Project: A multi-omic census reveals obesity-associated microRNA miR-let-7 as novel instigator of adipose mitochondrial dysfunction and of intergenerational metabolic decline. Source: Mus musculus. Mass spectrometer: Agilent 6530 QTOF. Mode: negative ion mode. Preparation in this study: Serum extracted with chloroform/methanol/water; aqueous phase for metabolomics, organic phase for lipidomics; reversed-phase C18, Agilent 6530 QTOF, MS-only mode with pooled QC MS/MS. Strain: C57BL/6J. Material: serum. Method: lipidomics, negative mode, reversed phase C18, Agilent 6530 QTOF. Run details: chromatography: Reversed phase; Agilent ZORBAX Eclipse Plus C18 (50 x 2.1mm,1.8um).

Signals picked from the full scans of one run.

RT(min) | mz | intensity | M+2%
9.80 | 174.005 | 1.6e3 | -
9.80 | 423.142 | 1.2e3 | -
9.81 | 520.969 | 1.4e3 | -
9.81 | 489.283 | 1.2e3 | -
9.81 | 217.125 | 2.8e3 | -
9.81 | 221.002 | 2.0e3 | -
9.81 | 202.035 | 1.4e3 | -
9.81 | 423.131 | 1.3e3 | -
9.81 | 142.120 | 1.3e3 | -
9.82 | 401.141 | 1.3e3 | -
9.82 | 466.315 | 1.1e3 | -
9.82 | 915.009 | 1.1e3 | -
9.83 | 101.008 | 2.0e3 | -
9.83 | 240.984 | 1.5e3 | -
9.84 | 365.033 | 2.1e3 | -
9.84 | 225.020 | 1.8e3 | -
9.84 | 367.004 | 1.6e3 | -
9.84 | 499.169 | 1.2e3 | -
9.84 | 138.022 | 1.1e3 | -
9.84 | 643.220 | 1.1e3 | -
9.84 | 622.005 | 1.1e3 | -
9.85 | 397.231 | 1.1e3 | -
9.85 | 955.027 | 1.1e3 | -
9.86 | 98.944 | 1.5e3 | -
9.86 | 956.987 | 1.4e3 | -
9.86 | 240.098 | 1.3e3 | -
9.86 | 472.013 | 1.2e3 | -
9.86 | 471.032 | 1.1e3 | -
9.86 | 219.008 | 1.7e3 | -
9.86 | 865.020 | 1.1e3 | -
9.87 | 449.006 | 2.5e3 | -
9.87 | 605.001 | 1.2e3 | -
9.89 | 365.030 | 1.9e3 | -
9.89 | 253.037 | 1.6e3 | -
9.89 | 311.172 | 1.5e3 | -
9.89 | 423.135 | 1.4e3 | -
9.90 | 447.028 | 2.1e3 | -
9.90 | 499.036 | 1.6e3 | -
9.90 | 423.002 | 1.0e3 | -
9.91 | 454.119 | 1.6e3 | -
9.91 | 181.071 | 1.1e3 | -
9.91 | 203.029 | 1.5e3 | -
9.91 | 219.011 | 1.4e3 | -
9.91 | 195.084 | 1.3e3 | -
9.92 | 783.024 | 1.5e3 | -
9.92 | 233.032 | 1.1e3 | -
9.92 | 212.102 | 1.1e3 | -
9.93 | 101.002 | 2.0e3 | -
9.93 | 520.971 | 1.6e3 | -
9.93 | 381.232 | 1.1e3 | -
9.94 | 447.035 | 2.0e3 | -
9.94 | 202.032 | 1.6e3 | -
9.94 | 383.177 | 1.4e3 | -
9.95 | 113.074 | 2.7e3 | -
9.95 | 352.216 | 1.5e3 | -
9.95 | 387.238 | 1.5e3 | -
9.95 | 605.006 | 1.4e3 | -
9.95 | 489.287 | 1.4e3 | -
9.95 | 401.137 | 1.3e3 | -
9.95 | 337.234 | 1.3e3 | -
9.95 | 529.028 | 1.2e3 | -
9.95 | 581.032 | 1.2e3 | -
9.95 | 303.006 | 1.1e3 | -
9.96 | 203.032 | 2.0e3 | -
9.96 | 307.030 | 1.8e3 | -
9.96 | 134.051 | 1.2e3 | -
9.96 | 139.012 | 1.1e3 | -
9.96 | 325.187 | 1.3e3 | -
9.96 | 226.000 | 1.1e3 | -
9.96 | 356.973 | 1.1e3 | -
9.97 | 482.154 | 1.6e3 | -
9.98 | 299.148 | 1.5e3 | -
9.99 | 159.080 | 1.8e3 | -
9.99 | 421.161 | 1.6e3 | -
9.99 | 181.075 | 1.2e3 | -
10.00 | 101.022 | 1.4e3 | -
10.00 | 160.063 | 1.3e3 | -
10.00 | 780.744 | 1.2e3 | -
10.00 | 499.172 | 1.1e3 | -
10.01 | 269.250 | 1.3e3 | -
10.01 | 531.474 | 1.3e3 | -
10.01 | 233.035 | 1.0e3 | -
10.02 | 288.022 | 1.8e3 | -
10.02 | 171.138 | 1.1e3 | -
10.03 | 151.002 | 1.4e3 | -
10.03 | 422.998 | 1.3e3 | -
10.03 | 303.001 | 1.2e3 | -
10.03 | 553.032 | 1.2e3 | -
10.03 | 397.227 | 1.1e3 | -
10.04 | 269.092 | 2.3e3 | -
10.04 | 240.981 | 1.5e3 | -
10.04 | 202.035 | 1.4e3 | -
10.05 | 390.006 | 1.5e3 | -
10.06 | 285.011 | 1.1e3 | -
10.06 | 225.022 | 1.7e3 | -
10.06 | 1037.007 | 1.2e3 | -
10.06 | 865.023 | 1.1e3 | -
10.06 | 128.036 | 1.1e3 | -
10.07 | 489.287 | 1.4e3 | -
10.07 | 1020.887 | 1.4e3 | -
10.08 | 203.028 | 1.4e3 | -
10.08 | 469.203 | 1.3e3 | -
10.08 | 581.036 | 1.1e3 | -
10.09 | 159.081 | 1.9e3 | -
10.09 | 142.119 | 1.3e3 | -
10.09 | 156.030 | 1.3e3 | -
10.09 | 139.009 | 1.1e3 | -
10.10 | 695.008 | 2.1e3 | -
10.10 | 146.973 | 1.2e3 | -
10.10 | 253.035 | 2.0e3 | -
10.10 | 423.135 | 1.4e3 | -
10.10 | 1046.905 | 1.2e3 | -
10.10 | 471.030 | 1.2e3 | -
10.10 | 98.942 | 1.2e3 | -
10.12 | 101.004 | 2.2e3 | -
10.12 | 421.159 | 1.5e3 | -
10.12 | 282.979 | 1.5e3 | -
10.12 | 769.005 | 1.2e3 | -
10.12 | 529.022 | 1.1e3 | -
10.12 | 347.151 | 1.1e3 | -
10.13 | 159.112 | 1.2e3 | -
10.13 | 202.035 | 1.1e3 | -
10.14 | 269.094 | 2.3e3 | -
10.14 | 454.122 | 1.4e3 | -
10.14 | 560.995 | 1.4e3 | -
10.14 | 745.007 | 1.2e3 | -
10.14 | 146.970 | 1.2e3 | -
10.15 | 499.175 | 1.1e3 | -
10.15 | 161.049 | 1.1e3 | -
10.15 | 160.061 | 1.1e3 | -
10.16 | 159.080 | 2.0e3 | -
10.16 | 101.021 | 1.5e3 | -
10.16 | 155.031 | 1.5e3 | -
10.16 | 301.011 | 1.3e3 | -
10.16 | 195.088 | 1.3e3 | -
10.17 | 581.029 | 1.3e3 | -
10.18 | 238.998 | 1.3e3 | -
10.18 | 182.993 | 1.3e3 | -
10.18 | 98.944 | 1.3e3 | -
10.19 | 253.218 | 2.1e3 | -
10.19 | 827.001 | 1.2e3 | -
10.20 | 472.009 | 1.2e3 | -
10.20 | 795.764 | 1.1e3 | -
10.20 | 341.114 | 2.2e3 | -
10.20 | 225.022 | 1.8e3 | -
10.20 | 383.017 | 1.3e3 | -
10.21 | 447.030 | 2.7e3 | -
10.21 | 101.002 | 1.8e3 | -
10.21 | 421.165 | 1.3e3 | -
10.22 | 253.037 | 1.9e3 | -
10.22 | 128.038 | 1.3e3 | -
10.22 | 397.226 | 1.2e3 | -
10.22 | 838.785 | 1.1e3 | -
10.24 | 309.175 | 2.0e3 | -
10.24 | 794.760 | 1.9e3 | -
10.24 | 415.308 | 1.4e3 | -
10.24 | 848.984 | 1.3e3 | -
10.25 | 485.010 | 2.6e3 | -
10.25 | 240.101 | 1.6e3 | -
10.25 | 239.002 | 1.4e3 | -
10.25 | 892.829 | 1.5e3 | -
10.25 | 269.248 | 1.1e3 | -
10.26 | 203.030 | 1.6e3 | -
10.26 | 181.074 | 1.2e3 | -
10.26 | 274.966 | 1.1e3 | -
10.26 | 382.134 | 1.1e3 | -
10.27 | 663.015 | 1.3e3 | -
10.27 | 403.120 | 1.2e3 | -
10.28 | 288.016 | 2.1e3 | -
10.28 | 337.228 | 1.4e3 | -
10.28 | 325.184 | 1.3e3 | -
10.29 | 605.007 | 1.5e3 | -
10.29 | 301.011 | 1.5e3 | -
10.29 | 766.983 | 1.5e3 | -
10.29 | 379.094 | 1.2e3 | -
10.29 | 467.307 | 1.1e3 | -
10.30 | 203.034 | 1.6e3 | -
10.30 | 629.017 | 1.1e3 | -
10.30 | 352.216 | 1.0e3 | -
10.30 | 531.005 | 2.1e3 | -
10.30 | 277.189 | 1.9e3 | -
10.30 | 130.949 | 1.1e3 | -
10.31 | 256.238 | 2.1e3 | -
10.31 | 389.031 | 1.7e3 | -
10.31 | 297.087 | 1.6e3 | -
10.31 | 454.120 | 1.4e3 | -
10.32 | 554.011 | 1.2e3 | -
10.33 | 219.013 | 1.5e3 | -
10.33 | 233.035 | 1.1e3 | -
10.33 | 301.015 | 1.1e3 | -
10.34 | 529.025 | 1.3e3 | -
10.34 | 181.075 | 1.2e3 | -
10.35 | 438.972 | 1.9e3 | -
10.35 | 146.974 | 1.3e3 | -
10.36 | 195.091 | 1.1e3 | -
10.36 | 456.026 | 1.0e3 | -
10.37 | 240.982 | 1.7e3 | -
10.37 | 731.015 | 1.5e3 | -
10.37 | 605.009 | 1.4e3 | -
10.37 | 347.144 | 1.1e3 | -
